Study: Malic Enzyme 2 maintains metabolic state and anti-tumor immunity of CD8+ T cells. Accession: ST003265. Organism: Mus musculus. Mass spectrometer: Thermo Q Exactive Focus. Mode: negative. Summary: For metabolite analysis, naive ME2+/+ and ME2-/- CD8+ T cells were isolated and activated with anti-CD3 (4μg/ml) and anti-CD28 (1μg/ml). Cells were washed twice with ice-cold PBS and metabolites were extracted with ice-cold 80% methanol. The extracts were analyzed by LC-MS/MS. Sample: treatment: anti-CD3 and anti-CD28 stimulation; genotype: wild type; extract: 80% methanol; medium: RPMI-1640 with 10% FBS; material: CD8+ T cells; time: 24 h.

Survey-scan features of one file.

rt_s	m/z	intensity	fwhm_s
916	948.982	6.9e5	15
916	79.561	6.8e5	27
916	938.000	6.3e5	7
916	143.108	6.2e5	126
916	792.986	5.1e5	10
916	703.030	4.9e5	8
917	387.044	1.8e6	16
917	973.030	1.7e6	22
917	669.480	1.7e6	10
917	690.991	1.4e6	33
917	645.017	1.2e6	34
917	669.004	7.6e5	9
917	387.049	7.0e5	10
917	171.028	6.9e5	14
917	96.757	6.5e5	8
917	386.922	5.8e5	31
917	972.988	5.4e5	8
918	727.522	2.1e6	22
918	838.500	1.7e6	14
918	620.025	1.6e6	30
918	785.518	1.2e6	17
918	851.028	1.2e6	28
918	863.008	1.1e6	30
918	82.111	1.1e6	34
918	551.006	1.0e6	24
918	925.523	7.1e5	16
918	276.992	5.1e5	7
918	574.983	4.4e5	9
918	763.464	4.0e5	7
918	88.672	3.7e5	14
920	387.014	1.6e6	14
920	810.026	1.6e6	18
920	892.030	1.4e6	28
920	744.015	1.3e6	23
920	469.009	1.3e6	32
920	874.488	1.1e6	34
920	97.672	8.9e5	28
920	662.011	8.8e5	27
920	688.975	8.7e5	23
920	70.449	8.5e5	32
920	802.518	7.4e5	20
920	155.033	7.2e5	7
920	427.010	6.2e5	8
920	950.024	6.2e5	7
920	440.999	5.6e5	8
920	987.016	5.5e5	24
920	468.891	4.2e5	5
921	860.997	1.9e6	35
921	659.003	1.7e6	27
921	649.011	1.7e6	7
921	867.018	1.6e6	17
921	567.007	1.5e6	6
921	854.996	1.5e6	33
921	504.997	1.4e6	34
921	731.014	1.2e6	9
921	587.000	9.8e5	20
921	91.223	9.7e5	31
921	710.983	6.7e5	9
921	100.334	6.4e5	32
921	320.998	5.9e5	8
921	305.098	5.7e5	14
921	210.008	5.0e5	6
922	914.988	2.2e6	30
922	586.976	1.6e6	8
922	141.023	1.6e6	9
922	485.004	1.6e6	6
922	403.001	1.5e6	7
922	845.968	9.1e5	35
922	833.987	8.4e5	18
922	813.017	7.6e5	12
922	545.974	7.0e5	8
922	804.466	5.6e5	11
922	754.975	5.2e5	6
922	615.954	4.5e5	5
922	142.013	4.3e5	6
923	803.964	1.4e6	27
923	598.956	1.3e6	6
923	264.016	1.1e6	19
923	884.958	9.7e5	38
923	721.961	7.6e5	11
923	802.955	5.6e5	8
923	600.972	5.4e5	15
923	486.975	4.4e5	6
923	350.946	4.1e5	6
924	176.984	2.0e6	7
924	299.007	1.6e6	18
924	421.003	4.7e5	5
924	436.965	3.9e5	5
924	354.962	3.7e5	5
924	426.936	3.4e5	5
924	120.021	2.5e5	4
925	114.936	1.4e6	7
925	352.946	1.3e6	8
925	434.949	1.2e6	5
925	516.953	1.1e6	6
925	314.969	9.5e5	13
925	172.958	9.4e5	4
925	232.966	7.7e5	8
925	338.999	5.7e5	11
925	156.991	5.3e5	71
925	304.940	5.2e5	8
925	556.946	4.8e5	4
925	503.960	4.6e5	10
925	280.969	4.3e5	5
925	474.942	4.0e5	5
925	527.972	3.8e5	11
925	283.029	3.7e5	9
925	250.055	3.0e5	227
925	404.971	3.0e5	7
925	84.991	2.9e5	15
925	215.052	2.6e5	4
925	540.914	2.5e5	4
925	164.957	2.4e5	9
925	344.933	2.2e5	7
925	344.959	2.1e5	7
925	166.994	2.1e5	4
925	281.481	2.1e5	13
925	251.962	1.5e5	13
927	204.971	2.3e6	19
927	242.080	3.9e5	29
927	240.948	3.8e5	39
927	392.939	3.6e5	9
927	402.996	2.5e5	13
927	272.959	2.3e5	6
927	251.470	1.8e5	16
927	283.024	1.8e5	7
927	101.981	1.6e5	44
928	270.943	8.3e5	23
928	482.963	5.8e5	23
928	310.936	5.4e5	24
928	481.978	5.4e5	19
928	168.043	5.0e5	29
928	402.012	3.4e5	15
928	198.966	3.2e5	18
928	278.933	3.2e5	19
928	154.062	2.6e5	69
928	458.911	1.7e5	10
928	98.974	1.6e5	26
928	824.727	1.5e5	12
928	306.920	1.4e5	24
928	140.012	1.4e5	34
929	201.021	1.0e6	38
929	505.990	6.2e5	32
929	256.996	5.7e5	97
929	400.869	5.1e5	30
929	141.041	2.3e5	17
929	216.929	2.2e5	99
929	449.844	2.1e5	6
929	367.883	2.0e5	18
929	216.977	1.9e5	16
929	346.912	1.8e5	19
929	416.900	1.5e5	15
931	376.908	3.2e5	24
931	100.986	2.8e5	21
931	543.967	1.5e5	16
931	223.003	1.4e5	30
931	718.762	1.3e5	9
932	144.976	3.6e5	23
932	188.940	3.1e5	54
932	205.160	2.8e5	53
932	347.887	1.7e5	13
932	436.846	1.4e5	33
933	76.970	1.3e6	10
933	162.960	5.6e5	70
933	521.985	4.7e5	19
933	134.973	4.7e5	16
933	612.798	1.5e5	19
934	440.862	1.6e5	26
934	106.041	8.8e5	5
934	442.018	3.5e5	16
934	244.964	1.5e5	14
935	196.929	2.0e5	50
936	76.970	1.3e6	4
936	271.473	2.6e5	16
936	214.940	1.5e5	15
936	564.792	1.4e5	13
937	228.932	7.5e5	65
937	312.915	1.5e5	36
938	294.904	3.0e5	45
938	264.909	2.3e5	66
938	145.971	1.6e5	36
939	106.041	2.1e6	6
940	174.993	2.3e6	21
941	254.962	1.4e5	17
942	370.874	2.0e5	31
944	73.030	7.2e5	21
944	174.947	5.2e5	31
944	334.897	4.8e5	43
944	268.925	3.4e5	49
944	350.871	1.5e5	15
945	172.958	1.1e6	13
945	310.878	1.5e5	41
945	206.950	1.5e5	57
945	304.901	1.7e5	37
948	146.966	8.1e5	31
949	76.970	1.5e6	24
949	116.935	1.0e6	48
950	132.982	4.9e5	30
952	99.007	2.0e6	15
953	202.027	2.7e5	24
